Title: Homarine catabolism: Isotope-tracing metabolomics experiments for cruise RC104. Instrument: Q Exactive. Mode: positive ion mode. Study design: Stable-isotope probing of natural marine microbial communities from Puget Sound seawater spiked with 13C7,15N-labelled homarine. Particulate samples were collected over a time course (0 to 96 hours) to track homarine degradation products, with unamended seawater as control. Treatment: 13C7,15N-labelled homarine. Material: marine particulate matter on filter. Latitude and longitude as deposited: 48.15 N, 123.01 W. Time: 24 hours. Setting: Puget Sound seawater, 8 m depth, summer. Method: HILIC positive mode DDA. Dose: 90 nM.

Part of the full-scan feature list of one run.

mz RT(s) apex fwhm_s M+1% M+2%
84.9641 1479 6.8e4 6 - -
64.0165 1480 8.4e6 39 - -
694.8475 1480 2.9e6 40 11 -
778.8298 1480 2.0e6 36 - -
508.8466 1480 9.3e5 36 - -
831.8120 1480 9.0e5 28 14 -
592.8287 1480 7.3e5 36 14 -
685.8293 1480 5.4e5 32 - -
822.7938 1480 5.1e5 30 13 -
381.9035 1480 4.9e5 39 - -
319.9033 1480 3.7e5 40 - -
517.8648 1480 3.5e5 23 - -
354.8949 1480 3.0e5 33 - -
623.8288 1480 2.2e5 21 - -
782.7753 1480 2.1e5 31 - -
832.3137 1480 2.0e5 26 60 -
128.9805 1480 1.8e5 15 - -
495.8828 1480 1.7e5 22 - -
759.8224 1480 1.5e5 19 - -
874.3044 1480 1.5e5 33 - -
804.7568 1480 1.4e5 32 - -
128.5768 1480 1.1e5 5 - -
781.3031 1480 9.4e4 15 - -
613.3397 1480 6.1e4 13 - -
340.8818 1480 9.9e6 42 4 -
526.8830 1480 8.8e6 43 - -
610.8652 1480 4.2e6 38 9 -
446.8460 1480 3.6e6 36 - -
632.8472 1480 3.3e6 37 13 -
486.8645 1480 2.7e6 39 7 -
424.8640 1480 2.3e6 39 - -
663.8474 1480 2.0e6 33 - -
705.8385 1480 2.0e6 26 - -
621.8562 1480 1.9e6 34 15 -
570.8468 1480 1.7e6 36 - -
552.8103 1480 1.4e6 35 - -
789.8209 1480 1.1e6 28 14 -
862.8119 1480 8.8e5 36 15 -
842.8030 1480 7.8e5 27 20 -
614.8107 1480 6.1e5 34 - -
727.8205 1480 5.7e5 32 18 -
592.8028 1480 5.1e5 32 - -
853.7941 1480 3.7e5 26 - -
760.7932 1480 2.9e5 19 - -
413.8599 1480 2.8e5 27 - -
801.3136 1480 2.8e5 16 100 -
528.8559 1480 2.8e5 31 - -
465.8860 1480 2.4e5 41 - -
320.9041 1480 2.4e5 35 - -
591.3577 1480 2.0e5 27 - -
455.8644 1480 2.0e5 20 - -
497.8554 1480 1.8e5 27 - -
360.8778 1480 1.5e5 14 - -
185.1148 1480 1.2e5 27 - -
128.9373 1480 1.1e5 11 - -
560.3576 1480 8.9e4 12 - -
824.7665 1480 6.6e4 12 - -
65.0136 1480 6.3e4 24 - -
402.8821 1481 3.7e6 42 5 -
800.8118 1481 2.2e6 33 13 -
486.8386 1481 1.5e6 37 - -
590.8561 1481 1.1e6 32 - -
601.8470 1481 7.2e5 26 - -
530.8284 1481 7.2e5 36 10 -
769.8116 1481 4.3e5 33 - -
748.3313 1481 3.8e5 28 18 -
129.3329 1481 3.1e5 5 - -
277.0979 1481 2.4e5 42 - -
475.8736 1481 1.8e5 14 - -
128.9814 1481 1.8e5 5 - -
885.2961 1481 1.6e5 8 94 -
686.3305 1481 1.1e5 31 - -
209.9725 1481 8.3e4 38 - -
709.7843 1481 7.1e4 14 - -
873.8032 1482 5.9e5 27 - -
696.8203 1482 3.0e5 25 - -
420.8667 1482 2.8e5 35 - -
393.8639 1482 2.4e5 35 - -
820.8208 1482 1.6e5 33 - -
770.3126 1482 1.5e5 16 - -
444.9048 1482 1.4e5 38 - -
549.3666 1482 1.4e5 11 - -
583.8106 1482 8.4e4 9 - -
656.8337 1482 8.1e4 14 - -
674.8383 1483 1.2e6 32 - -
779.8333 1483 2.5e5 33 - -
435.8551 1483 2.2e5 18 - -
707.8111 1483 1.6e5 15 - -
634.8199 1483 1.4e5 10 - -
791.7933 1483 1.3e5 13 - -
603.8196 1483 1.3e5 12 - -
477.8464 1483 9.7e4 15 - -
736.8386 1483 8.9e4 7 - -
579.8651 1484 1.4e6 32 - -
758.8207 1484 9.6e5 32 - -
537.8741 1484 7.1e5 31 - -
559.8561 1484 4.9e5 32 10 -
664.3491 1484 4.2e5 29 - -
580.3668 1484 2.3e5 27 - -
720.7748 1484 2.2e5 34 - -
